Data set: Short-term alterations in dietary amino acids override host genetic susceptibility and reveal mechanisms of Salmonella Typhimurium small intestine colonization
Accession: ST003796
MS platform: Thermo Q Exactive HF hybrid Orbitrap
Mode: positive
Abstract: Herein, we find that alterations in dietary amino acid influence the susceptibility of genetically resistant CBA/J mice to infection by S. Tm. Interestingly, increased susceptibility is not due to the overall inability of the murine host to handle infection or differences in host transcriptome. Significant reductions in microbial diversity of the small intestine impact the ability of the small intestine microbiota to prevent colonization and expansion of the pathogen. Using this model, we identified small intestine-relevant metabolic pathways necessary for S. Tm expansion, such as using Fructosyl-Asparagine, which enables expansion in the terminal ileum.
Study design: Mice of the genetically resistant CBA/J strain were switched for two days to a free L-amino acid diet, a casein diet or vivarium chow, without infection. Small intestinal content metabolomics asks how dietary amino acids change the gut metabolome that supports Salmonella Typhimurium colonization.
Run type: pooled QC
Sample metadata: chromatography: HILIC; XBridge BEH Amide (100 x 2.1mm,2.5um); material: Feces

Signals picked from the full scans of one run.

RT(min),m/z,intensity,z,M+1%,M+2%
7.11,726.364,7.8e5,1,31,-
7.11,334.093,6.8e5,1,16,-
7.11,556.155,5.1e5,1,21,-
7.11,400.219,4.6e5,-,-,-
7.11,492.239,4.3e5,-,-,-
7.12,92.037,4.2e5,-,-,-
7.12,269.124,8.4e5,1,12,-
7.12,187.108,7.4e5,1,11,-
7.12,331.197,5.6e5,-,-,-
7.12,409.206,4.8e5,1,18,-
7.12,315.170,4.2e5,-,-,-
7.13,342.166,2.8e6,1,16,-
7.13,311.124,1.0e6,-,-,-
7.13,244.140,8.7e5,1,9,-
7.13,402.235,6.4e5,1,18,-
7.13,128.071,4.6e5,-,-,-
7.13,662.398,4.5e5,1,40,-
7.13,198.087,3.2e6,-,-,-
7.13,146.081,1.4e6,-,-,-
7.13,840.518,4.4e5,1,45,-
7.14,314.171,1.1e6,-,-,-
7.14,288.155,7.3e5,-,-,-
7.14,401.312,6.5e5,1,23,-
7.16,342.156,1.8e6,1,20,-
7.16,212.103,8.7e5,-,-,-
7.16,259.005,6.4e5,-,-,-
7.16,357.213,4.9e5,1,18,-
7.16,179.049,4.9e5,-,-,-
7.16,310.140,4.1e5,-,-,-
7.16,430.302,6.9e5,1,20,-
7.16,851.711,5.4e5,-,-,-
7.16,396.185,4.8e5,-,-,-
7.17,374.203,1.5e6,-,-,-
7.17,259.092,5.8e5,1,13,-
7.17,851.460,4.9e5,-,-,-
7.18,303.166,9.9e5,1,15,-
7.18,110.071,4.3e5,-,-,-
7.18,373.281,1.3e6,1,17,-
7.19,640.439,1.4e6,1,34,-
7.19,658.424,7.4e5,1,27,-
7.20,449.224,6.0e5,-,-,-
7.21,269.113,6.0e5,1,17,-
7.22,348.176,1.0e6,-,-,-
7.22,173.092,2.4e6,-,-,-
7.22,318.166,8.9e5,1,16,-
7.22,407.265,5.6e5,1,19,-
7.24,472.324,1.6e6,-,-,-
7.24,330.166,4.5e5,-,-,-
7.24,203.114,6.8e5,-,-,-
7.24,388.219,4.5e5,1,18,-
7.25,260.160,6.8e5,1,14,-
7.26,306.166,4.7e5,1,15,-
7.26,563.818,4.6e5,-,-,-
7.26,376.171,5.6e5,-,-,-
7.26,169.097,4.3e5,-,-,-
7.26,470.334,6.3e5,-,-,-
7.27,563.317,8.0e5,1,21,-
7.27,320.181,6.7e5,-,-,-
7.27,437.239,4.7e5,-,-,-
7.27,188.092,4.3e5,-,-,-
7.27,401.287,1.3e6,-,-,-
7.29,359.265,8.5e5,1,22,-
7.29,280.130,4.4e5,-,-,-
7.29,587.828,5.2e5,2,54,-
7.30,244.129,7.9e5,1,11,-
7.30,278.117,4.3e5,-,-,-
7.30,419.213,4.7e5,-,-,-
7.30,296.124,4.7e5,-,-,-
7.31,161.092,2.2e6,-,-,-
7.32,587.413,6.9e5,1,35,-
7.33,316.150,6.4e5,1,20,-
7.33,161.092,2.9e6,-,-,-
7.33,302.121,2.8e6,-,-,-
7.33,369.174,4.5e5,-,-,-
7.34,247.129,3.1e6,1,12,-
7.34,159.076,4.5e5,-,-,-
7.34,347.192,1.7e6,1,13,-
7.35,74.060,1.5e6,-,-,-
7.36,233.113,1.5e6,1,10,-
7.37,456.318,4.7e5,-,-,-
7.37,275.135,4.6e5,-,-,-
7.37,276.155,9.1e5,-,-,-
7.37,438.750,4.2e5,-,-,-
7.37,283.140,7.5e5,1,16,-
7.38,304.150,1.1e6,1,14,-
7.38,344.134,8.1e5,-,-,-
7.38,232.129,7.3e5,1,11,-
7.39,303.166,7.3e5,-,-,-
7.39,260.124,5.3e5,-,-,-
7.39,216.123,4.8e5,-,-,-
7.39,366.213,8.0e5,-,-,-
7.40,244.118,4.9e5,1,17,-
7.40,966.087,1.5e6,2,128,-
7.40,333.177,1.1e6,-,-,-
7.40,362.192,6.8e5,-,-,-
7.40,292.202,3.5e6,1,17,-
7.40,205.118,1.7e6,-,-,-
7.40,388.219,5.2e5,1,20,-
7.40,977.078,5.0e5,2,112,-
7.41,279.101,3.0e6,-,-,-
7.41,184.072,7.9e5,-,-,-
7.41,288.155,6.4e5,-,-,-
7.42,112.050,1.5e6,-,-,-
7.42,175.071,7.2e5,-,-,-
7.43,522.229,5.5e5,1,27,-
7.43,112.050,2.1e6,1,5,-
7.43,148.043,9.5e5,-,-,-
7.44,344.062,4.4e5,-,-,-
7.44,303.119,1.4e6,1,12,-
7.44,373.281,2.8e6,1,20,-
7.44,322.080,2.6e6,1,12,4
7.46,249.674,1.3e6,2,24,-
7.46,236.176,6.5e5,1,15,-
7.47,200.176,5.6e5,-,-,-
7.47,533.239,6.2e5,-,-,-
7.48,74.096,3.6e6,-,-,-
7.48,329.182,1.0e6,-,-,-
7.48,214.082,6.3e5,-,-,-
7.48,256.093,1.0e6,1,11,-
7.48,317.182,5.2e5,1,15,-
7.49,216.134,6.9e5,1,9,-
7.49,306.166,5.4e5,1,14,-
7.49,307.100,4.4e5,-,-,-
7.50,347.156,9.8e5,1,14,-
7.50,375.187,7.1e5,-,-,-
7.50,230.114,5.3e5,-,-,-
7.50,232.118,4.2e5,-,-,-
7.50,74.096,3.6e6,-,-,-
7.50,405.228,6.1e5,1,20,-
7.50,702.356,4.8e5,-,-,-
7.50,289.150,4.3e5,-,-,-
7.51,264.101,5.3e5,-,-,-
7.51,320.181,5.8e5,-,-,-
7.51,278.132,4.6e5,-,-,-
7.51,831.493,4.5e5,1,41,-
7.51,261.116,1.2e6,-,-,-
7.51,310.140,1.1e6,1,16,-
7.52,246.145,1.6e6,1,11,-
7.52,280.128,8.0e5,-,-,-
7.52,560.319,5.3e5,1,31,-
7.53,401.287,1.6e6,1,21,-
7.53,341.182,7.7e5,-,-,-
7.55,414.198,9.5e5,-,-,-
7.55,460.313,4.4e5,-,-,-
7.55,311.124,1.8e6,1,15,-
7.55,189.135,4.7e5,-,-,-
7.56,305.084,4.3e5,1,13,-
7.59,388.219,5.3e5,1,15,-
7.59,262.140,4.5e5,-,-,-
7.60,383.204,5.9e5,-,-,-
7.60,609.330,5.6e5,2,69,-
7.60,274.140,5.2e5,1,15,-
7.60,416.287,1.9e6,1,19,-
7.60,499.266,1.0e6,-,-,-
7.60,181.134,8.8e5,-,-,-
7.60,365.139,5.2e5,1,18,-
7.60,524.801,5.1e5,-,-,-
7.61,269.161,3.5e6,1,13,-
7.61,191.103,2.6e6,1,8,-
7.61,233.113,6.9e5,-,-,-
7.61,218.125,2.9e6,1,8,-
7.61,430.302,6.7e5,1,25,-
7.61,231.098,5.2e5,-,-,-
7.62,815.386,7.2e5,-,-,-
7.62,458.308,6.0e5,1,22,-
7.63,368.145,5.5e5,-,-,-
7.64,362.086,2.1e6,1,14,-
7.64,361.172,8.9e5,1,17,-
7.64,453.282,6.5e5,1,20,-
7.64,437.265,4.9e5,2,39,-
7.64,152.057,5.6e5,-,-,-
7.65,873.522,1.8e6,1,46,12
7.65,518.805,6.8e5,2,53,-
7.65,559.381,5.9e5,-,-,-
7.66,370.197,5.5e5,-,-,-
7.67,265.085,9.6e5,-,-,-
7.68,245.113,7.1e5,-,-,-
7.68,387.271,1.7e6,1,19,-
7.68,374.182,1.0e6,-,-,-
7.68,304.150,8.7e5,1,15,-
7.68,393.249,4.6e5,-,-,-
7.69,300.105,1.9e6,1,13,-
7.69,278.115,4.2e5,-,-,-
7.69,373.281,1.9e6,1,18,-
7.69,227.103,9.8e5,-,-,-
7.70,258.110,7.5e5,-,-,-
7.70,247.140,5.4e5,1,11,-
7.70,262.140,4.7e5,-,-,-
7.71,584.324,6.8e5,2,71,-
7.71,389.203,5.1e5,1,15,-
7.72,431.214,6.6e5,-,-,-
7.72,780.388,1.5e6,1,37,10
7.72,286.151,1.1e6,1,13,-
7.73,334.161,7.0e5,-,-,-
7.74,173.092,9.6e5,1,9,-
7.74,363.187,5.4e5,1,14,-
7.74,90.055,4.5e5,-,-,-
7.75,657.320,5.7e5,1,29,-
7.75,297.108,1.4e6,1,13,-
7.76,166.053,3.0e6,-,-,-
7.76,203.103,2.8e6,-,-,-
7.76,252.144,2.3e6,1,11,-
7.76,362.156,8.9e5,1,15,-
7.76,148.060,2.7e6,-,-,-
7.77,224.113,2.8e6,-,-,-
7.79,472.769,8.2e5,1,14,-
7.79,348.176,4.4e5,1,18,-
7.80,102.055,2.3e6,-,-,-
7.80,390.198,5.4e5,-,-,-
7.80,614.387,5.3e5,-,-,-
7.81,219.098,1.4e6,1,11,-
7.81,602.278,7.6e5,1,29,-
7.81,519.241,6.2e5,1,28,-
7.81,515.246,6.2e5,1,26,-
7.81,234.087,4.6e5,-,-,-
7.81,190.097,4.4e5,-,-,-
7.82,473.271,4.7e5,-,-,-
7.82,201.087,1.7e6,1,8,-
7.82,547.272,5.7e5,1,22,-
7.82,541.345,4.7e5,1,25,-
7.83,267.109,2.4e6,1,11,-
7.83,490.177,4.3e5,1,18,-
7.83,169.058,1.3e6,-,-,-
7.83,326.182,9.0e5,1,17,-
7.83,746.071,5.2e5,3,151,-
7.83,101.071,1.2e6,-,-,-
7.83,171.076,4.2e5,-,-,-
7.84,85.029,4.2e5,-,-,-
7.84,293.145,5.2e5,-,-,-
7.85,688.406,1.0e6,1,38,-
7.85,642.251,4.9e5,1,35,-
7.85,532.144,4.4e5,-,-,-
7.85,359.265,2.2e6,1,19,-
7.85,85.048,1.4e6,-,-,-
7.86,149.058,5.8e5,-,-,-
7.86,274.140,6.0e5,1,18,-
7.86,226.119,5.0e5,-,-,-
7.87,446.224,5.0e5,-,-,-
7.88,289.150,9.6e5,1,10,-
7.88,546.288,7.4e5,1,27,-
7.88,416.286,1.8e6,1,23,-
7.88,556.803,6.5e5,2,65,-
7.88,92.037,4.1e5,-,-,-
7.89,290.134,9.2e5,-,-,-
7.89,595.356,4.6e5,-,-,-
7.89,206.102,1.4e6,1,10,-
7.89,342.156,7.1e5,1,22,-
7.90,370.208,5.4e5,1,18,-
7.90,352.198,4.8e5,-,-,-
7.90,672.335,9.5e5,1,42,-
7.90,431.225,5.4e5,-,-,-
7.91,763.942,1.6e6,2,85,-
7.91,191.103,1.6e6,1,9,-
7.91,387.271,1.1e6,-,-,-
7.91,459.197,7.5e5,-,-,-
7.91,482.191,6.9e5,1,19,-
7.91,534.241,5.0e5,1,21,-
7.91,287.117,2.7e6,1,12,6
7.92,229.118,3.5e6,1,10,-
7.92,266.123,2.6e6,-,-,-
7.92,190.119,4.8e5,-,-,-
7.92,361.198,3.3e6,1,21,-
7.93,230.114,1.4e6,-,-,-
7.93,200.103,8.9e5,-,-,-
7.93,572.150,4.3e5,-,-,-
7.93,374.203,1.1e6,1,18,-
7.93,631.377,1.1e6,1,35,-
7.93,622.799,9.0e5,2,68,-
7.93,333.177,4.5e5,-,-,-
7.93,366.213,4.2e5,-,-,-
7.93,333.192,1.4e6,1,21,-
7.93,88.040,1.3e6,-,-,-
7.93,331.234,6.4e5,-,-,-
7.93,832.417,5.3e5,2,91,-
7.94,199.083,1.6e6,1,10,-
7.94,104.107,1.4e6,-,-,-
7.94,200.103,1.0e6,1,9,-
7.94,605.267,5.7e5,-,-,-
7.94,292.150,4.3e5,-,-,-
7.94,538.264,4.1e5,-,-,-
7.95,396.185,4.7e5,-,-,-
7.95,198.124,3.4e6,-,-,-
7.95,492.242,1.9e6,2,50,-
7.95,591.350,9.6e5,1,34,-
7.95,486.221,6.6e5,1,24,-
7.95,365.105,6.0e5,1,16,-
7.95,360.188,5.6e5,-,-,-
7.96,314.109,1.3e6,1,14,-
7.96,303.145,7.2e5,-,-,-
7.96,104.107,1.8e6,1,8,-
7.96,167.118,5.0e5,-,-,-
7.96,125.000,4.2e5,-,-,-
7.97,368.229,9.7e5,1,19,-
7.97,515.213,1.4e6,1,22,-
7.97,515.248,1.1e6,-,-,-
7.97,543.243,9.8e5,-,-,-
7.97,219.098,1.2e6,1,11,-
7.97,184.073,4.4e5,-,-,-
7.98,280.092,2.4e6,-,-,-
7.98,398.203,5.1e5,-,-,-
7.98,356.181,9.5e5,1,20,-
7.98,259.107,5.8e5,-,-,-
7.98,252.171,5.2e5,1,21,-
7.98,598.392,4.2e5,1,35,-
7.99,189.087,5.1e5,-,-,-
7.99,430.302,4.3e5,1,26,-
8.00,564.213,4.7e5,-,-,-
8.00,184.108,4.3e5,-,-,-
8.02,154.134,3.1e6,-,-,-
8.02,294.181,3.0e6,1,15,-
8.02,859.412,5.9e5,1,46,-
8.02,517.300,4.9e5,1,23,20
8.02,733.905,4.2e5,-,-,-
8.02,116.034,9.7e5,-,-,-
8.03,87.056,1.3e6,-,-,-
8.03,323.191,4.7e5,-,-,-
8.03,359.240,1.0e6,-,-,-
8.03,155.043,8.8e5,-,-,-
8.03,320.145,6.0e5,-,-,-
8.04,859.914,5.1e5,2,54,-
8.04,286.140,3.6e6,1,15,-
8.04,322.187,2.9e6,-,-,-
8.04,515.355,5.6e5,1,31,-
8.04,177.087,1.8e6,-,-,-
8.04,357.249,9.9e5,-,-,-
8.05,361.172,1.6e6,1,15,-
8.05,490.192,4.6e5,-,-,-
8.05,261.200,8.5e5,-,-,-
8.06,359.265,1.9e6,1,18,-
8.06,345.224,5.9e5,1,16,-
8.07,177.087,2.4e6,1,7,-
8.07,411.235,1.0e6,1,21,-
8.08,231.145,1.1e6,1,13,-
8.09,182.093,2.5e6,1,9,-
8.09,269.161,2.0e6,1,14,-
8.10,113.090,1.8e6,-,-,-
8.10,83.061,7.9e5,-,-,-
8.10,340.198,7.2e5,1,18,-
8.10,398.240,2.6e6,2,41,-
8.10,795.472,1.3e6,1,46,11
8.10,304.150,8.2e5,1,14,-
8.11,176.103,2.3e6,-,-,-
8.12,204.098,2.3e6,1,9,-
8.12,226.080,5.4e5,-,-,-
8.13,319.140,2.5e6,-,-,-
8.13,333.192,1.2e6,1,21,-
8.13,343.198,5.4e5,1,16,-
8.13,393.286,4.6e5,1,32,-
8.14,402.198,5.0e5,1,21,-
8.14,221.113,1.1e6,-,-,-
8.15,508.261,5.6e5,-,-,-
8.15,462.219,5.2e5,1,20,-
8.16,159.077,3.4e6,1,8,-
8.16,326.182,1.6e6,1,15,-
8.16,198.085,5.2e5,-,-,-
8.17,585.372,1.2e6,1,29,-
8.17,334.161,7.4e5,-,-,-
8.17,876.526,4.6e5,-,-,-
8.18,293.189,5.7e5,2,33,-
8.18,501.339,4.5e5,1,25,-
8.18,322.143,9.5e5,1,14,-
8.19,162.076,2.4e6,-,-,-
8.19,876.024,4.3e5,1,51,-
8.20,261.200,4.5e5,-,-,-
8.20,692.372,6.9e5,1,32,-
8.20,642.351,5.1e5,2,70,-
8.21,473.308,8.2e5,1,22,-
8.21,319.161,6.2e5,1,15,-
8.21,260.197,3.4e6,-,-,-
8.21,229.130,2.9e6,-,-,-
8.21,501.194,6.0e5,-,-,-
8.21,405.198,2.0e6,1,20,-
8.21,509.272,8.2e5,-,-,-
8.22,276.119,1.1e6,1,12,-
8.22,735.253,5.5e5,1,29,-
8.22,456.207,4.8e5,-,-,-
8.23,379.121,3.0e6,1,13,-
8.23,374.166,2.3e6,1,15,-
8.23,195.086,1.0e6,1,11,-
8.23,709.351,7.6e5,1,38,10
8.23,465.208,4.8e5,1,23,-
8.23,81.034,4.1e5,-,-,-
8.23,274.212,3.3e6,1,13,-
8.23,357.139,9.0e5,1,14,-
8.23,345.177,6.1e5,1,15,-
8.24,179.103,7.4e5,-,-,-
8.24,721.237,4.8e5,1,32,-
8.25,536.219,2.0e6,1,20,6
8.25,144.618,1.6e6,-,-,-
8.25,678.382,6.2e5,1,37,-
8.25,365.174,5.6e5,-,-,-
8.25,109.028,4.8e5,-,-,-
8.25,219.098,3.3e6,1,9,-
8.25,288.228,2.0e6,1,17,-
8.25,310.095,1.2e6,1,13,-
8.25,385.256,8.1e5,-,-,-
8.25,663.863,6.3e5,-,-,-
8.25,460.313,4.6e5,1,22,-
8.25,362.155,4.1e5,-,-,-
8.26,219.098,3.4e6,1,9,-
